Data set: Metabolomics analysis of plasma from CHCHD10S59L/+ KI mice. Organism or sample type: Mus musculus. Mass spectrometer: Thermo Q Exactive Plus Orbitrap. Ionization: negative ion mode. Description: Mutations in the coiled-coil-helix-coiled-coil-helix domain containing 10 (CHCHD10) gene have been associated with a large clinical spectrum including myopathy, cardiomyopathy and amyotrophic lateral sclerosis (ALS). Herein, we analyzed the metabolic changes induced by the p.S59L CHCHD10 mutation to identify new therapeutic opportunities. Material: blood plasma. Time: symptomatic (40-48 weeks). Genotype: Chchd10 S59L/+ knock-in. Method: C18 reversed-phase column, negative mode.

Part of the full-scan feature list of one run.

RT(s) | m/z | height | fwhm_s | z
841 | 395.281 | 1.1e5 | 3 | -
841 | 459.274 | 6.5e4 | 5 | -
841 | 485.250 | 2.1e5 | 3 | 1
841 | 621.225 | 6.0e4 | 2 | -
841 | 516.898 | 5.5e4 | 3 | -
841 | 479.233 | 5.3e4 | 2 | -
841 | 100.932 | 2.8e5 | 12 | -
841 | 299.260 | 2.7e5 | 4 | 1
841 | 327.164 | 2.2e5 | 16 | -
842 | 114.989 | 2.0e5 | 4 | -
842 | 638.835 | 5.9e4 | 20 | -
842 | 292.987 | 5.7e4 | 4 | -
842 | 708.828 | 5.3e4 | 3 | -
842 | 161.947 | 1.3e5 | 45 | -
842 | 367.247 | 5.3e4 | 5 | -
842 | 662.826 | 5.8e4 | 3 | -
842 | 135.894 | 5.7e4 | 4 | -
842 | 577.868 | 5.3e4 | 6 | -
842 | 234.912 | 7.5e4 | 7 | -
843 | 115.952 | 1.3e5 | 4 | -
843 | 141.018 | 6.9e4 | 14 | -
843 | 598.855 | 6.3e4 | 13 | -
843 | 634.891 | 5.7e4 | 6 | -
843 | 597.306 | 5.5e4 | 5 | -
843 | 296.951 | 6.9e4 | 25 | -
844 | 857.520 | 6.2e4 | 12 | -
844 | 775.252 | 5.7e4 | 14 | -
844 | 133.050 | 5.5e4 | 15 | -
844 | 850.561 | 5.3e4 | 4 | -
844 | 260.902 | 2.4e5 | 169 | -
844 | 200.880 | 9.6e4 | 3 | -
844 | 347.296 | 5.9e4 | 3 | -
844 | 73.028 | 5.5e4 | 2 | -
844 | 460.857 | 5.4e4 | 5 | -
844 | 134.921 | 6.5e4 | 6 | -
844 | 785.118 | 5.5e4 | 2 | -
844 | 371.176 | 1.9e5 | 3 | 1
844 | 507.150 | 1.7e5 | 3 | 1
844 | 439.163 | 1.7e5 | 3 | -
844 | 445.180 | 1.4e5 | 2 | -
844 | 581.155 | 1.4e5 | 2 | -
844 | 779.102 | 8.1e4 | 3 | -
844 | 450.994 | 5.5e4 | 4 | -
845 | 575.138 | 2.0e5 | 3 | 1
845 | 377.193 | 1.5e5 | 3 | -
845 | 309.205 | 1.1e5 | 2 | -
845 | 115.954 | 9.0e4 | 3 | -
845 | 389.149 | 6.7e4 | 2 | -
845 | 717.131 | 6.1e4 | 4 | -
845 | 705.097 | 5.3e4 | 3 | -
845 | 118.932 | 1.9e5 | 27 | -
845 | 323.190 | 1.5e5 | 19 | -
845 | 643.126 | 1.5e5 | 3 | 1
845 | 241.217 | 1.5e5 | 3 | -
845 | 513.168 | 1.1e5 | 3 | -
845 | 573.295 | 1.0e5 | 22 | -
845 | 711.113 | 1.0e5 | 4 | -
845 | 370.146 | 6.7e4 | 3 | -
845 | 421.185 | 6.6e4 | 2 | -
845 | 112.953 | 6.5e4 | 6 | -
845 | 146.922 | 9.8e4 | 5 | -
845 | 649.143 | 7.4e4 | 3 | -
845 | 511.328 | 7.2e4 | 10 | -
846 | 115.886 | 1.2e5 | 5 | -
846 | 381.227 | 9.4e4 | 3 | -
846 | 407.248 | 8.2e4 | 5 | -
846 | 227.201 | 6.5e4 | 5 | -
846 | 327.255 | 1.0e5 | 3 | -
846 | 299.223 | 2.8e5 | 3 | 1
846 | 269.188 | 5.9e4 | 17 | -
846 | 421.915 | 5.4e4 | 10 | -
847 | 806.585 | 5.4e4 | 4 | -
848 | 114.989 | 2.5e5 | 5 | -
848 | 457.318 | 1.0e5 | 3 | -
848 | 522.915 | 5.5e4 | 13 | -
848 | 268.869 | 2.3e5 | 104 | -
848 | 540.819 | 9.3e4 | 7 | -
848 | 272.232 | 8.9e4 | 17 | -
848 | 367.265 | 1.2e5 | 2 | -
848 | 807.220 | 6.0e4 | 4 | -
849 | 480.311 | 9.4e4 | 3 | -
849 | 714.844 | 5.5e4 | 6 | -
849 | 600.855 | 7.2e4 | 3 | -
849 | 314.168 | 5.6e4 | 18 | -
849 | 726.457 | 6.5e4 | 6 | -
849 | 149.026 | 5.6e4 | 7 | -
849 | 299.260 | 2.2e5 | 5 | -
849 | 126.904 | 5.3e4 | 4 | -
850 | 115.953 | 1.0e5 | 3 | -
850 | 409.236 | 5.7e4 | 13 | -
850 | 115.887 | 1.2e5 | 5 | -
850 | 555.292 | 1.1e5 | 2 | -
850 | 377.162 | 5.9e4 | 16 | -
850 | 400.910 | 5.8e4 | 7 | -
850 | 487.305 | 2.0e5 | 2 | 1
850 | 146.922 | 9.4e4 | 4 | -
850 | 112.953 | 6.7e4 | 7 | -
850 | 201.113 | 5.8e4 | 9 | -
850 | 451.308 | 5.3e4 | 5 | -
850 | 707.265 | 1.0e5 | 17 | -
850 | 640.281 | 8.5e4 | 20 | -
850 | 385.315 | 6.9e4 | 16 | -
850 | 621.305 | 6.6e4 | 10 | -
850 | 483.196 | 6.0e4 | 3 | -
850 | 528.845 | 5.8e4 | 2 | -
851 | 134.894 | 2.8e5 | 77 | -
851 | 112.972 | 1.2e5 | 2 | -
851 | 409.191 | 1.2e5 | 2 | -
851 | 477.179 | 7.5e4 | 3 | -
851 | 613.154 | 7.4e4 | 3 | -
851 | 347.221 | 9.6e4 | 3 | -
851 | 415.208 | 9.2e4 | 3 | -
851 | 551.183 | 7.5e4 | 2 | -
851 | 232.932 | 7.2e4 | 8 | -
851 | 545.166 | 7.2e4 | 3 | -
851 | 323.169 | 6.4e4 | 7 | -
851 | 279.233 | 2.7e5 | 3 | 1
851 | 261.163 | 8.9e4 | 3 | -
851 | 313.149 | 7.8e4 | 8 | -
851 | 277.067 | 5.7e4 | 6 | -
852 | 136.862 | 5.9e4 | 11 | -
852 | 584.886 | 5.3e4 | 5 | -
852 | 148.949 | 5.5e4 | 2 | -
852 | 225.186 | 6.8e4 | 4 | -
852 | 640.840 | 6.7e4 | 23 | -
852 | 338.875 | 5.6e4 | 21 | -
853 | 405.302 | 1.4e5 | 6 | -
853 | 325.169 | 7.9e4 | 10 | -
853 | 125.023 | 6.8e4 | 6 | -
853 | 103.039 | 6.1e4 | 7 | -
853 | 100.932 | 2.8e5 | 7 | -
853 | 83.929 | 7.9e4 | 2 | -
853 | 146.923 | 1.1e5 | 8 | -
853 | 775.252 | 6.5e4 | 2 | -
853 | 444.892 | 5.4e4 | 4 | -
853 | 639.277 | 2.4e5 | 24 | -
853 | 114.989 | 2.1e5 | 9 | -
853 | 608.806 | 6.5e4 | 13 | -
853 | 406.305 | 5.8e4 | 3 | -
853 | 566.347 | 5.4e4 | 7 | -
854 | 323.107 | 2.2e5 | 21 | -
854 | 115.952 | 1.3e5 | 4 | -
854 | 435.312 | 6.9e4 | 3 | -
854 | 211.918 | 6.2e4 | 5 | -
854 | 193.071 | 6.0e4 | 9 | -
854 | 375.258 | 5.3e4 | 10 | -
854 | 111.008 | 5.3e4 | 13 | -
855 | 429.301 | 1.6e5 | 3 | 1
855 | 115.953 | 1.1e5 | 3 | -
855 | 331.123 | 1.0e5 | 11 | -
855 | 826.561 | 6.6e4 | 6 | -
855 | 269.188 | 5.4e4 | 13 | -
855 | 138.019 | 5.5e4 | 16 | -
855 | 275.169 | 1.9e5 | 41 | -
855 | 337.170 | 1.0e5 | 5 | -
855 | 452.279 | 6.4e4 | 10 | -
855 | 285.244 | 5.6e4 | 8 | -
856 | 115.886 | 1.2e5 | 6 | -
856 | 112.953 | 6.0e4 | 7 | -
856 | 501.321 | 1.6e5 | 2 | 1
856 | 569.308 | 8.5e4 | 2 | -
856 | 479.338 | 8.1e4 | 2 | -
856 | 714.844 | 5.5e4 | 11 | -
856 | 207.106 | 7.8e4 | 3 | -
856 | 674.844 | 5.8e4 | 2 | -
856 | 645.856 | 5.7e4 | 7 | -
856 | 327.255 | 2.2e5 | 3 | -
856 | 600.855 | 1.0e5 | 5 | -
856 | 637.294 | 6.5e4 | 2 | -
857 | 100.932 | 2.6e5 | 4 | -
857 | 130.928 | 1.2e5 | 12 | -
857 | 174.926 | 5.3e4 | 2 | -
857 | 84.989 | 2.8e5 | 49 | -
857 | 258.916 | 6.8e4 | 6 | -
857 | 395.242 | 6.0e4 | 2 | -
857 | 577.868 | 5.5e4 | 6 | -
858 | 130.965 | 1.1e5 | 19 | -
858 | 101.923 | 1.5e5 | 30 | -
858 | 447.313 | 7.5e4 | 3 | -
858 | 315.254 | 6.4e4 | 4 | -
858 | 359.281 | 6.4e4 | 2 | -
858 | 403.307 | 5.4e4 | 3 | -
859 | 200.858 | 1.5e5 | 7 | -
859 | 223.101 | 9.8e4 | 10 | -
859 | 215.129 | 5.3e4 | 7 | -
859 | 100.932 | 2.3e5 | 3 | -
859 | 546.836 | 8.0e4 | 11 | -
859 | 652.873 | 6.6e4 | 2 | -
859 | 509.114 | 5.5e4 | 3 | -
859 | 115.907 | 2.6e5 | 2 | -
859 | 385.191 | 6.5e4 | 3 | -
859 | 468.898 | 5.9e4 | 16 | -
859 | 145.926 | 5.8e4 | 59 | -
860 | 255.233 | 7.9e4 | 2 | -
860 | 112.997 | 1.1e5 | 1 | -
860 | 516.898 | 6.4e4 | 13 | -
860 | 177.956 | 6.2e4 | 3 | -
860 | 299.223 | 2.5e5 | 5 | 1
860 | 355.159 | 7.0e4 | 4 | -
860 | 628.874 | 6.6e4 | 10 | -
860 | 747.519 | 5.8e4 | 7 | -
861 | 560.887 | 7.4e4 | 6 | -
861 | 150.947 | 6.7e4 | 11 | -
861 | 806.587 | 5.5e4 | 9 | -
861 | 860.849 | 7.4e4 | 2 | -
861 | 114.989 | 2.5e5 | 34 | -
862 | 400.910 | 6.1e4 | 8 | -
862 | 410.861 | 2.1e5 | 82 | -
862 | 142.928 | 1.6e5 | 115 | -
862 | 112.953 | 5.7e4 | 8 | -
862 | 460.857 | 5.6e4 | 2 | -
862 | 313.239 | 2.1e5 | 4 | -
862 | 404.844 | 1.5e5 | 29 | -
862 | 569.366 | 1.0e5 | 3 | -
862 | 415.286 | 7.3e4 | 3 | -
862 | 570.847 | 6.9e4 | 6 | -
862 | 657.889 | 6.5e4 | 6 | -
862 | 857.611 | 6.2e4 | 6 | -
862 | 638.835 | 5.7e4 | 9 | -
863 | 780.827 | 1.3e5 | 9 | -
863 | 450.899 | 6.7e4 | 8 | -
863 | 534.862 | 6.9e4 | 5 | -
863 | 191.946 | 5.4e4 | 8 | -
863 | 115.887 | 1.3e5 | 5 | -
863 | 634.892 | 6.8e4 | 16 | -
863 | 536.885 | 6.0e4 | 10 | -
864 | 75.007 | 2.3e5 | 7 | -
864 | 447.910 | 1.9e5 | 23 | -
864 | 645.856 | 6.3e4 | 3 | -
864 | 577.868 | 5.5e4 | 4 | -
864 | 133.923 | 2.2e5 | 100 | -
864 | 526.850 | 1.2e5 | 6 | -
864 | 386.238 | 1.1e5 | 7 | -
864 | 398.234 | 7.1e4 | 2 | -
864 | 530.867 | 6.7e4 | 6 | -
864 | 421.915 | 5.4e4 | 8 | -
864 | 376.904 | 6.4e4 | 6 | -
865 | 662.825 | 6.4e4 | 4 | -
865 | 860.848 | 6.0e4 | 2 | -
865 | 312.936 | 7.6e4 | 7 | -
865 | 522.916 | 6.2e4 | 8 | -
865 | 100.932 | 2.5e5 | 3 | -
865 | 126.904 | 6.4e4 | 15 | -
865 | 130.965 | 1.1e5 | 12 | -
866 | 84.989 | 2.7e5 | 6 | -
866 | 224.185 | 7.3e4 | 15 | -
866 | 826.561 | 7.4e4 | 14 | -
866 | 343.874 | 5.6e4 | 8 | -
866 | 498.146 | 5.5e4 | 3 | -
867 | 369.214 | 7.1e4 | 4 | -
867 | 651.126 | 6.6e4 | 5 | -
867 | 437.201 | 6.2e4 | 3 | -
867 | 452.279 | 5.9e4 | 9 | -
867 | 589.154 | 2.7e5 | 3 | -
867 | 459.196 | 2.6e5 | 2 | 1
867 | 323.221 | 2.6e5 | 2 | 1
867 | 663.158 | 1.4e5 | 3 | -
867 | 403.164 | 1.0e5 | 3 | -
867 | 266.152 | 5.3e4 | 3 | -
867 | 527.183 | 2.2e5 | 3 | 1
867 | 341.270 | 2.0e5 | 2 | 1
867 | 725.129 | 1.8e5 | 4 | 1
867 | 657.141 | 1.6e5 | 4 | -
867 | 793.116 | 1.1e5 | 4 | 1
867 | 146.923 | 7.7e4 | 7 | -
867 | 799.133 | 7.0e4 | 3 | -
867 | 844.609 | 6.8e4 | 16 | -
867 | 787.099 | 6.0e4 | 4 | -
867 | 861.104 | 6.0e4 | 5 | -
867 | 550.405 | 5.4e4 | 4 | -
867 | 595.171 | 2.0e5 | 2 | -
867 | 401.309 | 1.2e5 | 13 | -
867 | 384.161 | 1.2e5 | 2 | -
867 | 731.146 | 1.0e5 | 3 | -
867 | 115.953 | 9.6e4 | 1 | -
867 | 431.320 | 5.5e4 | 23 | -
868 | 453.179 | 2.3e5 | 3 | 1
868 | 590.157 | 7.7e4 | 2 | -
868 | 409.258 | 6.2e4 | 3 | -
868 | 173.962 | 5.5e4 | 13 | -
868 | 292.987 | 6.3e4 | 5 | -
868 | 299.223 | 1.8e5 | 3 | -
868 | 256.236 | 6.9e4 | 3 | -
868 | 195.063 | 6.1e4 | 5 | -
868 | 115.886 | 1.3e5 | 5 | -
868 | 185.916 | 8.2e4 | 4 | -
868 | 112.953 | 6.4e4 | 6 | -
868 | 349.131 | 5.4e4 | 6 | -
869 | 281.143 | 2.6e5 | 11 | -
869 | 118.932 | 1.6e5 | 5 | -
869 | 327.164 | 1.3e5 | 14 | -
869 | 806.217 | 1.0e5 | 6 | -
869 | 159.029 | 9.5e4 | 4 | -
869 | 230.869 | 6.4e4 | 9 | -
869 | 573.296 | 6.0e4 | 5 | -
869 | 146.997 | 2.7e5 | 3 | -
869 | 636.350 | 7.4e4 | 17 | -
869 | 598.855 | 6.2e4 | 22 | -
869 | 285.244 | 5.6e4 | 6 | -
869 | 215.846 | 7.7e4 | 14 | -
869 | 96.959 | 6.7e4 | 6 | -
869 | 257.212 | 5.9e4 | 4 | -
869 | 534.862 | 5.9e4 | 4 | -
870 | 544.967 | 7.6e4 | 6 | -
870 | 323.169 | 5.8e4 | 16 | -
870 | 61.987 | 2.2e5 | 34 | -
870 | 112.996 | 1.6e5 | 2 | -
870 | 182.977 | 6.2e4 | 14 | -
870 | 714.844 | 5.7e4 | 6 | -
871 | 84.989 | 2.9e5 | 27 | -
871 | 112.972 | 1.3e5 | 2 | -
871 | 387.115 | 8.9e4 | 6 | -
871 | 115.952 | 1.3e5 | 3 | -
871 | 450.900 | 7.2e4 | 5 | -
871 | 281.088 | 6.0e4 | 9 | -
872 | 115.954 | 1.1e5 | 2 | -
872 | 600.856 | 6.0e4 | 12 | -
872 | 146.927 | 5.9e4 | 9 | -
872 | 75.007 | 2.4e5 | 5 | -
872 | 174.926 | 6.6e4 | 4 | -
872 | 594.838 | 6.3e4 | 15 | -
872 | 112.953 | 6.0e4 | 6 | -
872 | 522.915 | 5.8e4 | 6 | -
872 | 305.918 | 5.3e4 | 4 | -
872 | 472.831 | 1.2e5 | 6 | -
872 | 400.910 | 7.8e4 | 1 | -
872 | 215.129 | 6.1e4 | 10 | -
872 | 721.866 | 5.7e4 | 3 | -
872 | 351.185 | 5.5e4 | 3 | -
873 | 115.887 | 1.3e5 | 4 | -
873 | 662.825 | 6.1e4 | 3 | -
873 | 150.947 | 5.7e4 | 10 | -
873 | 339.164 | 1.5e5 | 20 | -
873 | 212.910 | 8.4e4 | 12 | -
873 | 857.612 | 6.5e4 | 6 | -
873 | 135.894 | 5.5e4 | 6 | -
873 | 701.105 | 6.4e4 | 2 | -
874 | 244.940 | 5.9e4 | 14 | -
874 | 638.835 | 5.3e4 | 10 | -
875 | 100.932 | 2.7e5 | 11 | -
875 | 115.886 | 9.9e4 | 1 | -
875 | 657.890 | 6.7e4 | 6 | -
875 | 275.179 | 6.7e4 | 4 | -
875 | 351.185 | 6.0e4 | 4 | -
875 | 695.088 | 5.4e4 | 3 | -
875 | 101.923 | 1.5e5 | 19 | -
875 | 465.287 | 1.1e5 | 6 | -
875 | 130.965 | 1.1e5 | 6 | -
875 | 199.931 | 9.7e4 | 18 | -
875 | 96.968 | 5.5e4 | 9 | -
875 | 323.154 | 6.3e4 | 6 | -
875 | 441.893 | 5.7e4 | 6 | -
875 | 850.562 | 5.4e4 | 2 | -
875 | 388.878 | 6.8e4 | 5 | -
875 | 468.897 | 6.1e4 | 10 | -
875 | 534.862 | 5.9e4 | 3 | -
876 | 118.932 | 1.6e5 | 43 | -
876 | 559.113 | 9.0e4 | 2 | -
876 | 447.314 | 5.7e4 | 5 | -
876 | 565.130 | 1.9e5 | 18 | -
876 | 430.158 | 1.1e5 | 11 | -
876 | 806.586 | 6.9e4 | 3 | -
876 | 590.903 | 5.8e4 | 7 | -
876 | 323.107 | 2.5e5 | 34 | -
876 | 97.930 | 2.2e5 | 106 | -
876 | 532.867 | 1.1e5 | 8 | -
876 | 860.849 | 6.4e4 | 9 | -
876 | 256.846 | 5.9e4 | 2 | -
876 | 577.868 | 5.7e4 | 10 | -
876 | 390.269 | 5.5e4 | 5 | -
876 | 857.520 | 8.6e4 | 13 | -
876 | 196.937 | 5.4e4 | 14 | -
877 | 491.125 | 1.1e5 | 14 | -
877 | 479.195 | 8.4e4 | 3 | -
877 | 683.158 | 8.3e4 | 2 | -
877 | 112.953 | 6.1e4 | 3 | -
877 | 673.482 | 6.0e4 | 3 | -
877 | 708.828 | 5.3e4 | 3 | -
877 | 423.138 | 1.3e5 | 20 | -
877 | 96.959 | 6.9e4 | 4 | -
877 | 485.211 | 6.8e4 | 2 | -
877 | 295.185 | 2.0e5 | 18 | -
877 | 615.169 | 1.1e5 | 3 | -
877 | 547.182 | 8.3e4 | 3 | -
877 | 177.956 | 7.9e4 | 3 | -
877 | 553.199 | 5.7e4 | 2 | -
878 | 115.932 | 2.8e5 | 4 | -
878 | 100.932 | 2.4e5 | 2 | -
878 | 417.224 | 1.5e5 | 2 | -
878 | 115.887 | 1.3e5 | 3 | -
878 | 112.996 | 1.3e5 | 5 | -
878 | 349.237 | 1.1e5 | 2 | -
878 | 411.207 | 8.9e4 | 3 | -
878 | 266.152 | 6.3e4 | 3 | -
878 | 751.144 | 5.5e4 | 4 | -
878 | 381.174 | 9.9e4 | 3 | -
878 | 489.903 | 5.3e4 | 2 | -
878 | 621.187 | 5.3e4 | 3 | -
878 | 858.623 | 5.9e4 | 9 | -
879 | 362.171 | 2.5e5 | 17 | -
